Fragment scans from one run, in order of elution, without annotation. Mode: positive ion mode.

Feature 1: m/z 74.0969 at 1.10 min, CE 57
| m/z | rel. int. |
|---|---|
| 56.050 | 1 |
| 57.070 | 2 |
| 74.097 | 100 |

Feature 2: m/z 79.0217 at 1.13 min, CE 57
| m/z | rel. int. |
|---|---|
| 61.011 | 23 |
| 62.019 | 7 |
| 62.990 | 4 |
| 63.998 | 100 |
| 79.022 | 94 |

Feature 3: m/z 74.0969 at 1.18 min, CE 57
| m/z | rel. int. |
|---|---|
| 56.050 | 1 |
| 57.070 | 2 |
| 74.097 | 100 |

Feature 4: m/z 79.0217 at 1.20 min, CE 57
| m/z | rel. int. |
|---|---|
| 61.011 | 24 |
| 62.019 | 7 |
| 62.991 | 4 |
| 63.998 | 100 |
| 79.022 | 98 |

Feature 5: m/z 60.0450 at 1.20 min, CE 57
| m/z | rel. int. |
|---|---|
| 60.045 | 100 |
| 60.082 | 3 |

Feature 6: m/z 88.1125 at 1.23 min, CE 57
| m/z | rel. int. |
|---|---|
| 58.020 | 2 |
| 60.082 | 2 |
| 70.066 | 6 |
| 88.113 | 100 |

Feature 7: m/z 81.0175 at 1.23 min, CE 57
| m/z | rel. int. |
|---|---|
| 63.007 | 24 |
| 64.015 | 8 |
| 64.986 | 4 |
| 65.994 | 100 |
| 81.018 | 97 |

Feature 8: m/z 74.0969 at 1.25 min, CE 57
| m/z | rel. int. |
|---|---|
| 56.050 | 1 |
| 57.070 | 2 |
| 74.097 | 100 |

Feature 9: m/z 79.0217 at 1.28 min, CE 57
| m/z | rel. int. |
|---|---|
| 61.011 | 22 |
| 62.019 | 7 |
| 62.991 | 3 |
| 63.998 | 100 |
| 79.022 | 89 |

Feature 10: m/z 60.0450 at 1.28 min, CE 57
| m/z | rel. int. |
|---|---|
| 60.045 | 100 |
| 60.081 | 3 |

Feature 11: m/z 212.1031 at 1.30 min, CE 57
| m/z | rel. int. |
|---|---|
| 70.066 | 53 |
| 72.081 | 4 |
| 84.045 | 4 |
| 95.050 | 7 |
| 98.060 | 5 |
| 125.071 | 68 |
| 134.060 | 5 |
| 152.071 | 5 |
| 153.066 | 11 |
| 195.077 | 100 |

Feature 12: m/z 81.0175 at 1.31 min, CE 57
| m/z | rel. int. |
|---|---|
| 63.007 | 24 |
| 64.015 | 8 |
| 64.986 | 4 |
| 65.994 | 92 |
| 81.017 | 100 |

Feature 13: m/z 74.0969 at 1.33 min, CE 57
| m/z | rel. int. |
|---|---|
| 56.050 | 1 |
| 57.070 | 1 |
| 74.097 | 100 |

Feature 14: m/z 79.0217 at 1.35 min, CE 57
| m/z | rel. int. |
|---|---|
| 61.011 | 23 |
| 62.019 | 7 |
| 62.991 | 4 |
| 63.998 | 100 |
| 79.022 | 91 |

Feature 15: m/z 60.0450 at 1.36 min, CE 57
| m/z | rel. int. |
|---|---|
| 60.045 | 100 |
| 60.067 | 1 |
| 60.081 | 2 |

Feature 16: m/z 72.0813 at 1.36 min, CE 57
| m/z | rel. int. |
|---|---|
| 53.039 | 6 |
| 55.055 | 100 |
| 56.050 | 11 |
| 57.058 | 47 |
| 72.081 | 82 |

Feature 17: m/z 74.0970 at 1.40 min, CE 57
| m/z | rel. int. |
|---|---|
| 56.050 | 1 |
| 57.070 | 2 |
| 74.097 | 100 |

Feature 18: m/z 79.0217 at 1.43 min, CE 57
| m/z | rel. int. |
|---|---|
| 61.011 | 24 |
| 62.019 | 7 |
| 62.990 | 4 |
| 63.998 | 100 |
| 79.022 | 97 |

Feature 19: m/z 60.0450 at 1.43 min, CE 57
| m/z | rel. int. |
|---|---|
| 60.045 | 100 |
| 60.081 | 3 |

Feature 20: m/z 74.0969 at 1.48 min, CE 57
| m/z | rel. int. |
|---|---|
| 56.050 | 1 |
| 57.070 | 2 |
| 58.066 | 10 |
| 59.074 | 6 |
| 74.097 | 100 |

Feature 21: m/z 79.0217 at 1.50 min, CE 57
| m/z | rel. int. |
|---|---|
| 61.011 | 24 |
| 62.019 | 7 |
| 62.990 | 4 |
| 63.998 | 100 |
| 79.022 | 95 |

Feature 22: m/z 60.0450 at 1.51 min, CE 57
| m/z | rel. int. |
|---|---|
| 60.045 | 100 |
| 60.081 | 4 |

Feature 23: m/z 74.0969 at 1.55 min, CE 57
| m/z | rel. int. |
|---|---|
| 56.050 | 1 |
| 57.034 | 1 |
| 57.070 | 1 |
| 58.066 | 3 |
| 59.073 | 2 |
| 65.981 | 1 |
| 74.097 | 100 |

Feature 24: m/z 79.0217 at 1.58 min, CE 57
| m/z | rel. int. |
|---|---|
| 61.011 | 23 |
| 62.019 | 7 |
| 62.990 | 4 |
| 63.998 | 100 |
| 79.022 | 91 |

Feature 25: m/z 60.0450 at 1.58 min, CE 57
| m/z | rel. int. |
|---|---|
| 60.045 | 100 |
| 60.067 | 1 |
| 60.081 | 2 |

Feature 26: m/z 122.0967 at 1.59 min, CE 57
| m/z | rel. int. |
|---|---|
| 53.039 | 4 |
| 79.055 | 14 |
| 95.049 | 8 |
| 103.055 | 9 |
| 105.045 | 2 |
| 105.070 | 100 |
| 122.097 | 27 |

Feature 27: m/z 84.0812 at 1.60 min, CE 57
| m/z | rel. int. |
|---|---|
| 56.050 | 26 |
| 84.081 | 100 |

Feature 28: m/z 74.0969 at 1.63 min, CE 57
| m/z | rel. int. |
|---|---|
| 56.050 | 2 |
| 57.034 | 1 |
| 57.070 | 5 |
| 58.066 | 1 |
| 59.074 | 1 |
| 74.097 | 100 |

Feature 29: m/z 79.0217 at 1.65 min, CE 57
| m/z | rel. int. |
|---|---|
| 61.011 | 24 |
| 62.019 | 7 |
| 62.990 | 4 |
| 63.998 | 100 |
| 79.022 | 95 |

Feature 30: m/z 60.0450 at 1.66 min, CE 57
| m/z | rel. int. |
|---|---|
| 60.045 | 100 |
| 60.081 | 4 |

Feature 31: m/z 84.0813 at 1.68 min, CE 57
| m/z | rel. int. |
|---|---|
| 51.016 | 3 |
| 55.055 | 4 |
| 56.050 | 34 |
| 67.055 | 4 |
| 84.081 | 100 |

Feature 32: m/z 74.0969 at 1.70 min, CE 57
| m/z | rel. int. |
|---|---|
| 56.050 | 1 |
| 57.071 | 16 |
| 59.917 | 1 |
| 74.097 | 100 |

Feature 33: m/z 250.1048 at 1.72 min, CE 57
| m/z | rel. int. |
|---|---|
| 114.067 | 100 |
| 207.992 | 4 |

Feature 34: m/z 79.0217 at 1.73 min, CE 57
| m/z | rel. int. |
|---|---|
| 61.011 | 24 |
| 62.019 | 7 |
| 62.990 | 4 |
| 63.998 | 100 |
| 79.022 | 99 |

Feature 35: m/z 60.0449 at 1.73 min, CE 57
| m/z | rel. int. |
|---|---|
| 60.045 | 100 |
| 60.081 | 31 |

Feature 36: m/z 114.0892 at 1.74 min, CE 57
| m/z | rel. int. |
|---|---|
| 72.045 | 15 |
| 86.072 | 100 |
| 104.082 | 16 |

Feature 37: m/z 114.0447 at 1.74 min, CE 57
| m/z | rel. int. |
|---|---|
| 72.045 | 21 |
| 86.072 | 100 |
| 104.082 | 15 |

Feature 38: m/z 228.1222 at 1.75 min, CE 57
| m/z | rel. int. |
|---|---|
| 86.072 | 3 |
| 114.066 | 100 |
| 115.070 | 75 |

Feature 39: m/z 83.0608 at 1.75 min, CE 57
| m/z | rel. int. |
|---|---|
| 55.055 | 1 |
| 56.050 | 10 |
| 83.061 | 100 |

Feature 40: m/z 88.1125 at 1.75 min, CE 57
| m/z | rel. int. |
|---|---|
| 57.045 | 2 |
| 60.081 | 3 |
| 70.066 | 6 |
| 88.113 | 100 |

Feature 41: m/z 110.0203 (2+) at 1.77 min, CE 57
| m/z | rel. int. |
|---|---|
| 56.265 | 9 |
| 63.998 | 11 |
| 72.938 | 10 |
| 77.999 | 11 |
| 87.005 | 100 |
| 96.010 | 17 |
| 113.964 | 29 |
| 131.974 | 28 |
| 149.742 | 10 |
| 181.922 | 11 |

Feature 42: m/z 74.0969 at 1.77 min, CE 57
| m/z | rel. int. |
|---|---|
| 56.050 | 2 |
| 57.070 | 1 |
| 74.097 | 100 |

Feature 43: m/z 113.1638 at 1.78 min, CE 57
| m/z | rel. int. |
|---|---|
| 69.045 | 90 |
| 70.029 | 36 |
| 83.015 | 29 |
| 86.072 | 100 |
| 95.061 | 44 |
| 96.008 | 38 |
| 96.081 | 43 |

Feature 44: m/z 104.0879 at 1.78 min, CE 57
| m/z | rel. int. |
|---|---|
| 58.066 | 21 |
| 59.074 | 5 |
| 60.081 | 100 |

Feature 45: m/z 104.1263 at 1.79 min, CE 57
| m/z | rel. int. |
|---|---|
| 58.066 | 22 |
| 59.074 | 5 |
| 60.081 | 100 |

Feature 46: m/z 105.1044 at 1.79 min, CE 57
| m/z | rel. int. |
|---|---|
| 58.066 | 19 |
| 59.069 | 25 |
| 60.081 | 74 |
| 61.085 | 100 |

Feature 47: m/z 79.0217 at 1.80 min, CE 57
| m/z | rel. int. |
|---|---|
| 61.011 | 23 |
| 62.019 | 8 |
| 62.991 | 4 |
| 63.998 | 100 |
| 79.022 | 90 |

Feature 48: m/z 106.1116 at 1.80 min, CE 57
| m/z | rel. int. |
|---|---|
| 58.066 | 6 |
| 59.069 | 2 |
| 59.074 | 1 |
| 60.081 | 29 |
| 61.011 | 8 |
| 61.078 | 1 |
| 61.085 | 10 |
| 62.088 | 5 |
| 89.042 | 18 |
| 106.112 | 100 |

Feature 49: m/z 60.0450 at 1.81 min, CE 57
| m/z | rel. int. |
|---|---|
| 60.045 | 100 |
| 60.081 | 24 |

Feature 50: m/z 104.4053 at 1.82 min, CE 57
| m/z | rel. int. |
|---|---|
| 58.066 | 20 |
| 59.074 | 5 |
| 60.081 | 100 |

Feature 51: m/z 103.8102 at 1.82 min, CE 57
| m/z | rel. int. |
|---|---|
| 58.066 | 24 |
| 59.074 | 5 |
| 60.081 | 100 |

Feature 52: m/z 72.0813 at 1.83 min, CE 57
| m/z | rel. int. |
|---|---|
| 53.039 | 1 |
| 55.055 | 16 |
| 56.050 | 1 |
| 57.058 | 7 |
| 72.081 | 100 |

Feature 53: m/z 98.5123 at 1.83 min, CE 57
| m/z | rel. int. |
|---|---|
| 55.935 | 23 |
| 56.943 | 81 |
| 72.938 | 100 |
| 82.066 | 17 |
| 82.877 | 15 |
| 90.948 | 36 |

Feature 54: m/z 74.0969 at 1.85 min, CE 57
| m/z | rel. int. |
|---|---|
| 56.050 | 3 |
| 57.034 | 1 |
| 57.070 | 2 |
| 74.097 | 100 |

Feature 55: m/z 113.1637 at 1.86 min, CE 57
| m/z | rel. int. |
|---|---|
| 68.050 | 59 |
| 70.066 | 78 |
| 96.045 | 100 |

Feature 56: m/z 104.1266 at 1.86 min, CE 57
| m/z | rel. int. |
|---|---|
| 58.066 | 22 |
| 59.074 | 5 |
| 60.081 | 100 |
| 104.129 | 3 |

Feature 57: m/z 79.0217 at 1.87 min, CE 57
| m/z | rel. int. |
|---|---|
| 61.011 | 22 |
| 62.019 | 8 |
| 62.990 | 3 |
| 63.998 | 100 |
| 79.022 | 94 |

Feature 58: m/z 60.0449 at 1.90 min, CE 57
| m/z | rel. int. |
|---|---|
| 60.045 | 100 |
| 60.058 | 16 |
| 60.064 | 48 |

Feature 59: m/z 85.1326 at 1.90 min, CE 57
| m/z | rel. int. |
|---|---|
| 66.116 | 100 |
| 68.130 | 100 |
| 85.133 | 42 |

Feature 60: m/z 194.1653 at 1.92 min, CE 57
| m/z | rel. int. |
|---|---|
| 54.034 | 2 |
| 70.066 | 3 |
| 72.081 | 2 |
| 80.050 | 3 |
| 84.081 | 4 |
| 94.065 | 2 |
| 96.081 | 56 |
| 166.134 | 8 |
| 177.139 | 4 |
| 194.167 | 100 |

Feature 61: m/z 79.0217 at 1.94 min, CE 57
| m/z | rel. int. |
|---|---|
| 61.011 | 24 |
| 62.019 | 7 |
| 62.991 | 4 |
| 63.998 | 100 |
| 79.022 | 97 |

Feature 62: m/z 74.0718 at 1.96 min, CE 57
| m/z | rel. int. |
|---|---|
| 57.045 | 100 |
| 74.072 | 34 |

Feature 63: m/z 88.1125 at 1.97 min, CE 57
| m/z | rel. int. |
|---|---|
| 53.039 | 3 |
| 60.082 | 4 |
| 70.066 | 41 |
| 71.050 | 5 |
| 88.113 | 100 |

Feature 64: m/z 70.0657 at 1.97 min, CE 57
| m/z | rel. int. |
|---|---|
| 68.050 | 2 |
| 70.066 | 100 |

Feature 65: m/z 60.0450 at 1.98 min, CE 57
| m/z | rel. int. |
|---|---|
| 60.045 | 100 |
| 60.058 | 26 |
| 60.064 | 76 |

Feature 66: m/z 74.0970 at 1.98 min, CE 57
| m/z | rel. int. |
|---|---|
| 57.045 | 100 |
| 74.097 | 3 |

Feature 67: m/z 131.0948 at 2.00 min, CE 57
| m/z | rel. int. |
|---|---|
| 70.066 | 45 |
| 71.069 | 100 |
| 113.091 | 11 |

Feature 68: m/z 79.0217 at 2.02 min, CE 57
| m/z | rel. int. |
|---|---|
| 61.011 | 22 |
| 62.019 | 7 |
| 62.991 | 4 |
| 63.998 | 100 |
| 79.022 | 92 |

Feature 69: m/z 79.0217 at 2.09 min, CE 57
| m/z | rel. int. |
|---|---|
| 61.011 | 23 |
| 62.019 | 8 |
| 62.991 | 4 |
| 63.998 | 100 |
| 79.022 | 98 |

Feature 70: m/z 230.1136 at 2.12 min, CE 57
| m/z | rel. int. |
|---|---|
| 56.050 | 15 |
| 70.066 | 11 |
| 74.061 | 38 |
| 84.045 | 66 |
| 111.056 | 9 |
| 140.071 | 22 |
| 167.082 | 14 |
| 169.061 | 22 |
| 195.077 | 22 |
| 213.087 | 100 |

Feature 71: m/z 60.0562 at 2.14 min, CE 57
| m/z | rel. int. |
|---|---|
| 60.056 | 100 |
| 60.064 | 13 |

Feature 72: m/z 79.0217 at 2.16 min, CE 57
| m/z | rel. int. |
|---|---|
| 61.011 | 23 |
| 62.019 | 7 |
| 62.991 | 4 |
| 63.998 | 100 |
| 79.022 | 94 |

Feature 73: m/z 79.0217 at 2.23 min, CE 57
| m/z | rel. int. |
|---|---|
| 61.011 | 23 |
| 62.019 | 7 |
| 62.991 | 4 |
| 63.998 | 100 |
| 79.022 | 93 |

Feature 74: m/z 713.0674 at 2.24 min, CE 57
| m/z | rel. int. |
|---|---|
| 70.066 | 24 |
| 88.064 | 18 |
| 177.043 | 40 |
| 179.041 | 46 |
| 283.051 | 45 |
| 285.047 | 93 |
| 287.044 | 56 |
| 336.053 | 33 |
| 338.050 | 100 |
| 340.047 | 77 |

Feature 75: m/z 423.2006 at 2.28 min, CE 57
| m/z | rel. int. |
|---|---|
| 324.132 | 2 |
| 423.200 | 100 |

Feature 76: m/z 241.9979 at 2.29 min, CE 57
| m/z | rel. int. |
|---|---|
| 71.061 | 1 |
| 84.081 | 2 |
| 85.040 | 1 |
| 98.061 | 1 |
| 99.055 | 2 |
| 155.118 | 1 |
| 183.113 | 3 |
| 241.998 | 100 |

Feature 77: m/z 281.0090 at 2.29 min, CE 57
| m/z | rel. int. |
|---|---|
| 85.037 | 1 |
| 112.896 | 1 |
| 156.033 | 1 |
| 219.102 | 1 |
| 281.009 | 100 |

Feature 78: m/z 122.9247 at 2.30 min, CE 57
| m/z | rel. int. |
|---|---|
| 66.047 | 29 |
| 71.944 | 30 |
| 80.049 | 100 |
| 96.045 | 53 |

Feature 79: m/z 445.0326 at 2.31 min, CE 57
| m/z | rel. int. |
|---|---|
| 241.998 | 100 |

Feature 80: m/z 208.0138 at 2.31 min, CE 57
| m/z | rel. int. |
|---|---|
| 121.085 | 4 |
| 160.030 | 2 |
| 191.078 | 3 |
| 208.014 | 100 |

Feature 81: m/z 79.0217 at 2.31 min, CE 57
| m/z | rel. int. |
|---|---|
| 61.011 | 22 |
| 62.019 | 7 |
| 62.990 | 4 |
| 63.998 | 100 |
| 79.022 | 95 |

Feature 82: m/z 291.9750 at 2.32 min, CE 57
| m/z | rel. int. |
|---|---|
| 207.991 | 2 |
| 208.014 | 100 |
| 208.037 | 3 |

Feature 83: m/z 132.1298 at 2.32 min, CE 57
| m/z | rel. int. |
|---|---|
| 86.097 | 100 |

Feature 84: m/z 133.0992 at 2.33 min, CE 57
| m/z | rel. int. |
|---|---|
| 86.097 | 25 |
| 87.100 | 100 |

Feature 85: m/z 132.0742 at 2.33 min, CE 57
| m/z | rel. int. |
|---|---|
| 86.097 | 100 |

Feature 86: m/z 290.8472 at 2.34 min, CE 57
| m/z | rel. int. |
|---|---|
| 122.925 | 100 |
| 206.886 | 14 |

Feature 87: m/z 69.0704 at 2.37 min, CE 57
| m/z | rel. int. |
|---|---|
| 53.003 | 34 |
| 53.039 | 25 |
| 62.640 | 21 |
| 65.225 | 15 |
| 65.674 | 15 |
| 69.070 | 100 |

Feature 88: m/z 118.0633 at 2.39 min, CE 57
| m/z | rel. int. |
|---|---|
| 58.066 | 100 |
| 59.074 | 50 |

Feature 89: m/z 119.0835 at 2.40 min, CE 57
| m/z | rel. int. |
|---|---|
| 58.066 | 76 |
| 59.069 | 100 |
| 59.073 | 35 |
| 60.077 | 57 |

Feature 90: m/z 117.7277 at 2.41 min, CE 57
| m/z | rel. int. |
|---|---|
| 58.066 | 100 |
| 59.074 | 53 |

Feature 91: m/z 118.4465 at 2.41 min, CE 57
| m/z | rel. int. |
|---|---|
| 58.066 | 100 |
| 59.074 | 51 |

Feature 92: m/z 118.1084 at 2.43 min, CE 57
| m/z | rel. int. |
|---|---|
| 58.066 | 100 |
| 59.074 | 49 |

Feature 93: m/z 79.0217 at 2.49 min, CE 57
| m/z | rel. int. |
|---|---|
| 61.011 | 23 |
| 62.019 | 7 |
| 62.990 | 3 |
| 63.998 | 100 |
| 79.022 | 93 |

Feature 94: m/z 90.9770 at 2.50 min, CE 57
| m/z | rel. int. |
|---|---|
| 50.264 | 70 |
| 62.983 | 61 |
| 65.039 | 100 |

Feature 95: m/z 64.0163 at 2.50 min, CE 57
| m/z | rel. int. |
|---|---|
| 50.915 | 100 |

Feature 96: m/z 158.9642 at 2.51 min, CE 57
| m/z | rel. int. |
|---|---|
| 72.081 | 3 |
| 90.977 | 100 |

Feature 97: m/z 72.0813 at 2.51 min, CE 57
| m/z | rel. int. |
|---|---|
| 53.039 | 5 |
| 55.055 | 100 |
| 56.050 | 11 |
| 57.058 | 45 |
| 72.081 | 66 |

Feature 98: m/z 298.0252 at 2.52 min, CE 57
| m/z | rel. int. |
|---|---|
| 162.050 | 100 |

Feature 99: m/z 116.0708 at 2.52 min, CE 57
| m/z | rel. int. |
|---|---|
| 70.066 | 100 |
| 116.071 | 14 |

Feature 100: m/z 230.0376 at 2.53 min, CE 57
| m/z | rel. int. |
|---|---|
| 70.066 | 3 |
| 162.050 | 100 |

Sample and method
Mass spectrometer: Thermo Q Exactive HF hybrid Orbitrap
Dose: 20 µM
Run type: medium control
Medium: Brain Heart Infusion
Treatment: Doxapramhydrochloride
Material: bacterial growth medium
Dataset: Bioaccumulation and degradation of drugs in stool-derived communities
